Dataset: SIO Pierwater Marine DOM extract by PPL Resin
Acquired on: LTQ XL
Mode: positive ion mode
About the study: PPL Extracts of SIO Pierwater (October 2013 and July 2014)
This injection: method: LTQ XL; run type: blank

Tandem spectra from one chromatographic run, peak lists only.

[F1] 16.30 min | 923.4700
strong (>30%): 529.435 668.174 787.463 795.053 815.376 822.149 828.127 862.834 873.880 879.375 887.864 891.551 894.102 905.178 907.696
medium (5-30%): 518.084 733.772 734.382 835.214 856.724 877.497 893.161

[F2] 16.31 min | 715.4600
strong (>30%): 638.677 653.107 683.409 697.594
medium (5-30%): 501.199 502.958 515.399 523.337 587.285 624.576 639.454 656.712 670.965 671.720 676.758 679.390 681.212 684.142 693.190 696.822 698.442 699.948

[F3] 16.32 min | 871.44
strong (>30%): 743.856 765.959 795.211 807.406 813.204 821.593 830.898 832.779 835.507 839.398 853.129 855.061
medium (5-30%): 411.424 655.961 659.525 677.608 735.408 743.088 760.658 769.545 827.555 853.848

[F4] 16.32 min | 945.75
strong (>30%): 734.152 913.601 914.476 919.985 929.257
medium (5-30%): 449.420 755.362 799.672 817.695 823.879 838.288 850.346 857.689 869.084 877.195 886.775 887.606 901.448 902.617 906.944 907.672 910.351

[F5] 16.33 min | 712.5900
strong (>30%): 636.360 667.792 674.239 680.341 681.407 694.649
medium (5-30%): 491.216 512.421 522.070 546.409 595.593 626.290 627.190 639.170 649.625 653.935 662.534 669.676 676.106 677.317 683.473 695.512

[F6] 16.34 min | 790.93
strong (>30%): 727.500 753.218 758.287 759.489 772.429 773.535
medium (5-30%): 513.408 577.445 578.425 603.751 662.956 681.374 684.554 703.590 717.637 729.038 730.603 740.482 745.630 746.677 747.620 778.240

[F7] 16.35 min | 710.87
strong (>30%): 678.481 679.559 693.597
medium (5-30%): 482.650 496.370 497.264 581.957 618.616 624.083 637.378 648.645 650.661 653.047 666.410 667.188 674.217 675.458 681.572 689.093 692.461 694.986 701.847

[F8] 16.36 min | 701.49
strong (>30%): 573.464 657.142 669.392 683.476
medium (5-30%): 235.013 487.526 489.328 545.453 565.241 575.529 588.529 624.799 625.472 639.322 641.432 642.517 643.126 652.069 665.358 670.211 684.477 685.422

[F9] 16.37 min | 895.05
strong (>30%): 856.851 862.439 863.651 877.197 878.965
medium (5-30%): 648.791 678.460 699.392 702.509 717.758 756.619 766.581 767.645 781.024 805.035 818.583 831.566 844.840 852.762 859.283 866.446 880.276

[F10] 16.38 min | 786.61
strong (>30%): 514.730 589.508 599.596 658.583 671.306 686.488 699.568 710.675 726.538 737.895 742.376 743.605 750.763 754.605 755.591 756.582 759.248 766.907 768.297 769.584 770.308 771.938

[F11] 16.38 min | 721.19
strong (>30%): 676.854 688.504 689.533
medium (5-30%): 507.386 593.413 640.485 645.274 646.620 653.154 660.613 661.285 662.653 663.317 670.748 675.517 682.604 685.301 698.388 699.628 702.799 703.512 704.868

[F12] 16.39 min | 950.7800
strong (>30%): 503.275 636.650 760.040 782.202 805.902 861.749 865.435 874.110 876.741 888.677 892.148 894.799 912.233 918.561 919.415 933.738 934.667
medium (5-30%): 576.569 739.463 825.719 844.078 898.814

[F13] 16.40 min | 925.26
strong (>30%): 716.565 797.500 810.838 848.665 853.445 861.681 863.666 880.617 892.874 893.521 906.564 907.826 908.873 909.908 910.700 914.568
medium (5-30%): 534.420 713.135 786.319 791.606 812.853 902.819

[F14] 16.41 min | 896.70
strong (>30%): 401.340 641.221 643.384 685.038 732.584 821.080 832.507 835.603 838.996 863.888 864.546 878.488 879.723 888.194
medium (5-30%): 525.441 545.438 678.439 693.237 703.157 731.195 843.564 861.117

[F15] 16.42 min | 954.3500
strong (>30%): 670.986 791.829 817.364 851.769 877.637 885.771 895.927 918.426 922.025 922.633 936.570
medium (5-30%): 347.384 655.248 720.279 739.487 805.904 826.271 887.573 909.700 921.262 935.932 937.605

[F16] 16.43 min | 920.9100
strong (>30%): 707.361 745.336 792.536 795.948 844.173 862.511 876.470 882.741 888.440 889.551 898.508 903.445
medium (5-30%): 420.492 526.279 681.912 727.275 824.287 851.277 856.012 878.502 884.873 892.145

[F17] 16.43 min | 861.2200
strong (>30%): 506.930 645.353 671.332 757.370 772.897 795.173 806.655 817.541 826.475 828.490 829.615 830.718 838.353 843.600
medium (5-30%): 527.284 631.368 646.789 669.102 777.714 816.542 822.627 823.415

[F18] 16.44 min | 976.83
strong (>30%): 550.213 726.519 841.663 873.892 879.728 895.152 906.837 926.343 932.578 933.876 938.200 940.758 944.635 947.611 957.790 959.081 960.158 965.154
medium (5-30%): 756.449 762.373 787.466 921.810

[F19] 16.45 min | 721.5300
strong (>30%): 413.443 645.065 677.407 683.340 689.276 703.391
medium (5-30%): 331.315 357.184 507.318 509.333 533.433 594.490 617.249 619.158 633.402 648.336 662.766 676.278 690.576 691.728 704.468 713.372

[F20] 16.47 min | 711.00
strong (>30%): 666.716 678.416 679.530 692.429 693.560
medium (5-30%): 381.384 497.470 499.354 576.441 582.582 583.474 609.572 625.543 650.413 651.427 652.683 667.475 672.400 674.420 675.543 681.637 690.690

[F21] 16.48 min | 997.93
strong (>30%): 783.224 784.854 785.906 860.841 869.786 895.692 921.358 933.690 934.490 953.808 954.491 961.782 966.627 980.075 982.008
medium (5-30%): 711.485 807.223 888.321 891.460 909.475 923.745 947.303

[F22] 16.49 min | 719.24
strong (>30%): 591.368 675.053 686.697 687.530 701.394 703.258
medium (5-30%): 463.130 504.785 506.895 585.605 642.840 655.096 657.604 658.536 659.277 669.387 676.659 680.592 681.627 688.758 699.927 710.396

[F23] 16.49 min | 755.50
strong (>30%): 627.378 710.978 723.294 724.703
medium (5-30%): 531.551 543.325 555.291 561.760 564.984 625.378 679.036 681.263 691.344 697.395 709.794 711.616 719.657 736.977 737.847 739.208 745.551 746.288

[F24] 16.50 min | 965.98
strong (>30%): 475.303 835.117 837.497 889.230 891.789 904.332 911.791 929.635 937.241 947.390 949.549 957.072
medium (5-30%): 497.186 608.832 673.629 712.664 890.719 898.126 905.336 927.374 930.341 934.721

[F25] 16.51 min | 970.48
strong (>30%): 827.883 861.139 874.840 926.566 931.846 933.585 938.222 939.141 940.656 944.302 951.521 954.463 955.712
medium (5-30%): 680.577 736.541 833.501 881.407 895.193 907.823 912.440 925.685 934.734

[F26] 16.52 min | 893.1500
strong (>30%): 765.725 775.782 779.977 781.428 833.256 849.316 850.339 860.446 861.587 867.978 875.572 883.925
medium (5-30%): 705.604 749.162 786.523 805.334 806.573 835.681 848.359 865.022 876.794 891.414

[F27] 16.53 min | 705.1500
strong (>30%): 660.812 672.448 673.531 686.370 687.454
medium (5-30%): 475.209 493.391 515.186 585.356 591.214 601.609 616.526 629.154 631.443 645.424 646.855 655.591 667.108 669.495 675.578 677.481 696.766

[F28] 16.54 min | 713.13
strong (>30%): 500.918 668.618 680.667 681.440 694.465 695.322
medium (5-30%): 499.278 501.579 577.458 585.392 636.590 637.342 638.481 639.346 653.536 655.211 662.843 669.463 671.280 682.456 696.907 705.360

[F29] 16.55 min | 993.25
strong (>30%): 737.409 876.571 892.479 950.474 956.651 957.496 959.302 960.763 961.432 964.877 974.755 976.577 977.704
medium (5-30%): 479.502 588.557 707.561 744.637 862.573 863.718 906.927 925.756 947.669

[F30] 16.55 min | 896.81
strong (>30%): 768.774 780.639 860.312 864.607 865.502 878.606 887.641
medium (5-30%): 430.214 641.055 718.610 735.447 745.138 750.597 809.786 823.511 837.685 838.428 851.912 853.448 869.898 879.554 888.600

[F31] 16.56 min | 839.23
strong (>30%): 762.750 778.670 779.997 780.998 794.823 802.845 806.504 807.524 808.781 816.818 818.702 820.664 822.783
medium (5-30%): 451.282 547.329 632.987 704.805 711.513 733.609 800.502 803.563 821.705

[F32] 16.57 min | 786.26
strong (>30%): 598.570 624.481 657.452 700.932 710.407 711.375 724.844 738.116 741.368 742.675 749.543 753.221 753.945 754.576 767.350 768.358 769.922
medium (5-30%): 395.169 512.327 695.564 722.875 725.679

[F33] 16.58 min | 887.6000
strong (>30%): 461.339 663.413 673.523 675.624 759.293 763.514 810.999 819.699 843.534 844.586 849.025 850.197 855.466 869.729
medium (5-30%): 421.455 449.468 645.557 717.427 727.609 828.733 829.486 852.238

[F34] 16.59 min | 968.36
strong (>30%): 871.486 921.909 929.993 935.586 936.533 938.791 939.888 946.270 949.808 951.916
medium (5-30%): 461.345 515.214 583.436 667.452 754.206 808.408 815.643 832.337 880.102 893.447 914.804 951.047

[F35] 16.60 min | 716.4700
strong (>30%): 640.254 671.672 678.132 684.560 685.358 698.526
medium (5-30%): 447.318 502.091 541.462 583.170 586.268 588.433 589.451 595.920 645.706 647.200 658.846 672.598 686.536 699.589 701.143 706.964

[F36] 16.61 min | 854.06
strong (>30%): 777.820 809.420 815.531 821.452 822.437 824.768 835.420
medium (5-30%): 483.677 526.124 547.285 641.997 657.398 664.408 725.498 792.618 795.806 803.465 811.719 817.603 818.582 823.392 837.066

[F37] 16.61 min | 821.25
strong (>30%): 482.426 609.418 619.087 677.324 693.527 731.456 746.164 747.404 754.942 763.313 766.755 776.398 777.483 785.246 788.825 789.509 795.732 798.677 802.851 803.513
medium (5-30%): 608.698 675.560

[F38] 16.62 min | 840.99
strong (>30%): 629.363 733.122 797.283 808.546 809.523 822.422 825.874
medium (5-30%): 465.509 493.412 695.760 712.361 713.403 751.516 753.270 761.739 764.505 778.369 780.868 796.191 806.350 823.399 824.366

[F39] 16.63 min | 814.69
strong (>30%): 495.415 567.468 584.520 588.790 686.437 729.486 740.436 744.168 751.061 770.887 778.714 782.311 783.374 786.289 796.746 799.456 802.712
medium (5-30%): 329.221 702.094 710.016 733.316 789.679

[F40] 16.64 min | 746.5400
strong (>30%): 714.372 728.511 729.431 730.339 731.357
medium (5-30%): 532.640 592.205 618.388 628.004 634.634 658.155 660.099 674.507 682.413 686.542 702.464 703.364 704.068 708.425 715.390 716.395 717.751

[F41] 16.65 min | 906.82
strong (>30%): 830.333 856.242 862.346 863.763 871.278 875.499 888.729 890.397
medium (5-30%): 516.442 656.521 707.346 713.764 718.367 765.793 778.317 780.484 808.788 833.133 846.744 884.845 891.038 892.298

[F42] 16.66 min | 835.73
strong (>30%): 707.527 759.146 798.600 799.882 803.673 817.404 818.480
medium (5-30%): 487.560 557.296 619.591 621.407 630.118 643.555 687.492 756.042 770.446 771.947 785.623 797.206 804.672 824.520 827.455

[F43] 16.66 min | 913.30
strong (>30%): 785.630 833.386 836.773 846.647 849.310 869.338 879.239 881.625 883.846 894.903 901.526
medium (5-30%): 435.426 559.219 685.481 698.315 784.551 792.934 816.635 826.119 851.345 854.976 876.844

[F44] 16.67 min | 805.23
strong (>30%): 413.357 414.371
medium (5-30%): 301.262 728.721 731.315 760.534 772.500 773.462 775.722 787.307
weak (<5%): 643.508 673.525 747.384 752.841 761.680 768.661 786.240 789.032

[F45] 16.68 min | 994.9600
strong (>30%): 710.655 762.697 804.187 866.749 875.531 912.113 914.852 921.573 932.308 956.849 963.214 973.187 976.527 977.677 980.022
medium (5-30%): 561.243 646.127 691.436 865.691 917.985 950.078 971.941

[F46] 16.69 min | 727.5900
strong (>30%): 471.185 599.195 650.907 667.652 668.739 682.709 695.389 696.414 709.581
medium (5-30%): 401.199 513.235 515.451 537.254 567.430 609.342 625.040 641.487 653.583 683.570 684.454 691.241 720.582

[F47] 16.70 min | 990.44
strong (>30%): 483.084 620.370 720.136 782.451 839.636 861.624 862.605 876.216 885.850 887.189 906.063 914.021 925.650 945.896 947.617 948.594 950.575 954.433 958.528 968.967 972.256 978.847

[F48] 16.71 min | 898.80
strong (>30%): 755.347 866.206 866.948 880.532 881.910
medium (5-30%): 716.479 752.871 757.435 791.127 816.622 826.526 834.767 838.536 839.940 848.154 854.339 858.414 861.983 862.708 867.756 868.824 877.173

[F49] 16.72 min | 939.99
strong (>30%): 727.195 747.207 798.436 812.037 863.539 888.158 895.655 901.441 907.519 914.410 921.825 924.487
medium (5-30%): 617.425 652.115 709.837 828.015 849.124 853.660 860.009 876.753 878.892 890.793

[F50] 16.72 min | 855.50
strong (>30%): 823.458 837.457
medium (5-30%): 414.305 569.514 585.724 643.224 700.043 700.720 741.186 769.434 778.419 779.107 782.641 793.406 796.751 811.589 812.468 818.668 819.590 840.311 841.126 846.239

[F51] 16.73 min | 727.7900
strong (>30%): 337.281 413.292 471.280 515.333 599.181 642.546 683.046 695.365 696.184 709.409
medium (5-30%): 513.305 650.833 651.730 653.628 666.550 669.044 683.874 684.545 691.336 698.695 699.618 710.488

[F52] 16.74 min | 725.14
strong (>30%): 469.262 535.217 597.243 636.741 666.718 680.825 681.484 689.345 692.558 693.505 706.565 707.402 716.126
medium (5-30%): 341.170 511.229 611.145 622.781 649.125 660.493 664.447 665.459 703.548

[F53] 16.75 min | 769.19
strong (>30%): 640.938 725.367 736.387 737.464 750.556 751.376 754.242
medium (5-30%): 378.120 422.070 490.844 557.308 567.686 573.085 647.484 677.400 709.471 729.143 730.635 733.500 734.960 739.345 744.681

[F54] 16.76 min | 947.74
strong (>30%): 631.471 840.445 862.253 871.063 888.456 915.368 926.705 940.125
medium (5-30%): 483.571 661.881 683.643 734.924 741.484 757.387 819.402 822.611 862.884 865.990 903.313 924.619 928.839 929.871

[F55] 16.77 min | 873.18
strong (>30%): 729.247 745.408 840.575 841.409 854.641 855.618 856.864
medium (5-30%): 499.233 681.589 699.554 707.752 746.257 765.473 787.895 789.576 796.990 808.478 809.270 814.574 815.670 828.529 837.541

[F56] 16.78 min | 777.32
strong (>30%): 649.111 732.998 741.320 744.578 745.427 759.630
medium (5-30%): 505.614 563.286 565.204 585.410 611.465 631.298 675.499 694.120 709.708 713.132 735.636 747.874 755.501 758.672 761.473 769.168

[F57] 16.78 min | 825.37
strong (>30%): 613.318 719.515 749.140 781.354 787.394 789.535 792.848 793.677 807.474 808.941
medium (5-30%): 507.347 601.424 662.707 664.570 693.474 697.555 721.571 723.083 751.770 767.229 799.884 820.936

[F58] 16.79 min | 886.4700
strong (>30%): 779.314 836.474 843.234 844.047 850.498 853.878 864.214 870.087
medium (5-30%): 477.442 672.770 673.895 706.730 721.550 773.306 784.588 826.194 834.867 841.513 854.957 865.433 867.744 877.069

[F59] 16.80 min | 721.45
strong (>30%): 509.219 677.464 689.490 703.469
medium (5-30%): 507.298 531.411 563.537 593.265 615.708 625.893 645.128 647.382 649.321 659.630 661.404 662.302 676.491 678.685 683.219 685.525 700.132 705.433

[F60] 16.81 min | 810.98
strong (>30%): 682.531 749.192 778.452 779.328 792.562 795.364 801.747 810.983
medium (5-30%): 506.323 596.253 599.539 661.360 692.786 750.553 751.470 766.439 774.585 775.846 781.597 786.674 793.699 796.155
